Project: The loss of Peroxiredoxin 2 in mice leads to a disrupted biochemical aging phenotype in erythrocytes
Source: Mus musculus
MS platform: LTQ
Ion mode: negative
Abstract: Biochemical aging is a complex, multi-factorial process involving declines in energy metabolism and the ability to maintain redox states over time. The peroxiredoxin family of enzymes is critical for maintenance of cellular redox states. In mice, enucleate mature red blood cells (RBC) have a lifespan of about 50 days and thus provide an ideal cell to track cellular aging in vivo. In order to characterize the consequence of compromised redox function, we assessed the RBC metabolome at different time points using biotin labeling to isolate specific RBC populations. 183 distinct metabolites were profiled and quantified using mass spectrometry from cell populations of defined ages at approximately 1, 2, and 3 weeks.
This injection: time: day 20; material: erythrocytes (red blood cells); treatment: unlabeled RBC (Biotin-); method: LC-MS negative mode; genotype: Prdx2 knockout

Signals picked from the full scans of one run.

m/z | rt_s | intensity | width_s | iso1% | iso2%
226.2 | 368 | 2.3e3 | 3 | - | -
354.9 | 368 | 7.2e3 | 4 | - | -
902.2 | 368 | 7.1e3 | 5 | - | -
847.3 | 368 | 6.1e3 | 4 | - | -
265.2 | 368 | 6.0e3 | 10 | - | -
692.8 | 368 | 5.8e3 | 6 | - | -
908.1 | 368 | 5.3e3 | 3 | - | -
415.3 | 368 | 4.4e3 | 12 | - | -
661.8 | 368 | 4.2e3 | 9 | - | -
521.6 | 368 | 4.1e3 | 4 | - | -
451.5 | 368 | 3.4e3 | 10 | - | -
677.9 | 368 | 3.0e3 | 9 | - | -
687.2 | 368 | 2.8e3 | 5 | - | -
489.3 | 368 | 2.7e3 | 7 | - | -
427.3 | 368 | 2.3e3 | 6 | - | -
240.2 | 368 | 2.1e3 | 8 | - | -
851.0 | 368 | 1.8e3 | 4 | - | -
769.9 | 368 | 1.7e3 | 5 | - | -
373.6 | 369 | 1.3e4 | 2 | - | -
298.3 | 369 | 1.0e4 | 4 | - | -
889.3 | 369 | 8.8e3 | 9 | 52 | -
329.4 | 369 | 8.1e3 | 14 | - | -
620.7 | 369 | 7.5e3 | 12 | - | -
418.7 | 369 | 7.1e3 | 4 | - | -
421.2 | 369 | 6.4e3 | 4 | - | -
721.7 | 369 | 6.3e3 | 6 | 43 | -
902.7 | 369 | 4.9e3 | 7 | - | -
696.0 | 369 | 4.8e3 | 4 | - | -
142.3 | 369 | 3.8e3 | 11 | - | -
342.3 | 369 | 3.5e3 | 13 | - | -
384.7 | 369 | 2.9e3 | 4 | - | -
455.4 | 369 | 2.7e3 | 3 | - | -
338.3 | 369 | 2.7e3 | 4 | - | -
498.8 | 369 | 2.5e3 | 3 | - | -
587.6 | 369 | 2.2e3 | 4 | - | -
763.5 | 369 | 1.0e4 | 9 | - | -
843.7 | 369 | 5.5e3 | 3 | - | -
375.3 | 369 | 5.1e3 | 9 | - | -
707.4 | 369 | 4.4e3 | 6 | - | -
222.2 | 369 | 4.4e3 | 4 | - | -
654.6 | 369 | 4.2e3 | 4 | - | -
355.3 | 369 | 3.9e3 | 5 | - | -
627.3 | 369 | 3.3e3 | 6 | - | -
292.3 | 369 | 3.0e3 | 17 | - | -
246.2 | 369 | 2.8e3 | 12 | - | -
536.8 | 369 | 2.6e3 | 4 | - | -
676.7 | 369 | 2.4e3 | 3 | - | -
402.2 | 369 | 2.1e3 | 2 | - | -
748.6 | 369 | 6.8e3 | 13 | - | -
694.1 | 369 | 6.7e3 | 4 | - | -
680.4 | 369 | 6.1e3 | 7 | - | -
111.2 | 369 | 6.0e3 | 5 | - | -
915.6 | 369 | 4.9e3 | 6 | - | -
276.4 | 369 | 4.9e3 | 7 | - | -
396.6 | 369 | 4.5e3 | 7 | - | -
437.4 | 369 | 3.8e3 | 9 | - | -
632.8 | 369 | 3.4e3 | 9 | - | -
733.8 | 369 | 3.4e3 | 6 | - | -
391.8 | 369 | 3.3e3 | 5 | - | -
218.3 | 369 | 3.2e3 | 5 | - | -
929.9 | 369 | 2.7e3 | 3 | - | -
428.3 | 369 | 2.6e3 | 3 | - | -
399.3 | 370 | 8.3e3 | 7 | - | -
861.0 | 370 | 8.3e3 | 7 | - | -
374.3 | 370 | 5.8e3 | 9 | - | -
715.6 | 370 | 5.4e3 | 12 | - | -
850.0 | 370 | 4.0e3 | 2 | - | -
321.6 | 370 | 2.8e3 | 11 | - | -
556.5 | 370 | 2.6e3 | 6 | - | -
610.4 | 370 | 2.3e3 | 5 | - | -
454.6 | 370 | 1.9e3 | 4 | - | -
541.2 | 370 | 1.3e3 | 4 | - | -
804.6 | 370 | 1.3e4 | 5 | - | -
887.1 | 370 | 6.4e3 | 3 | - | -
207.1 | 370 | 5.7e3 | 30 | - | -
291.3 | 370 | 3.8e3 | 5 | - | -
202.2 | 370 | 3.8e3 | 7 | - | -
854.4 | 370 | 3.4e3 | 3 | - | -
724.8 | 370 | 3.4e3 | 4 | - | -
839.1 | 370 | 3.3e3 | 6 | - | -
335.4 | 370 | 3.3e3 | 4 | - | -
366.5 | 370 | 3.2e3 | 4 | - | -
453.3 | 370 | 3.1e3 | 3 | - | -
234.3 | 370 | 2.9e3 | 5 | - | -
828.5 | 370 | 2.8e3 | 5 | - | -
534.5 | 370 | 2.6e3 | 6 | - | -
633.6 | 370 | 2.4e3 | 5 | - | -
682.1 | 370 | 2.2e3 | 6 | - | -
419.7 | 371 | 8.2e3 | 6 | - | -
181.1 | 371 | 6.4e3 | 29 | - | -
796.3 | 371 | 5.8e3 | 6 | - | -
735.2 | 371 | 4.8e3 | 6 | - | -
839.5 | 371 | 3.6e3 | 3 | - | -
488.5 | 371 | 3.5e3 | 2 | - | -
224.2 | 371 | 3.2e3 | 7 | - | -
401.2 | 371 | 3.1e3 | 9 | - | -
408.3 | 371 | 3.1e3 | 4 | - | -
688.5 | 371 | 2.7e3 | 12 | - | -
905.8 | 371 | 2.6e3 | 5 | - | -
262.3 | 371 | 2.0e3 | 6 | - | -
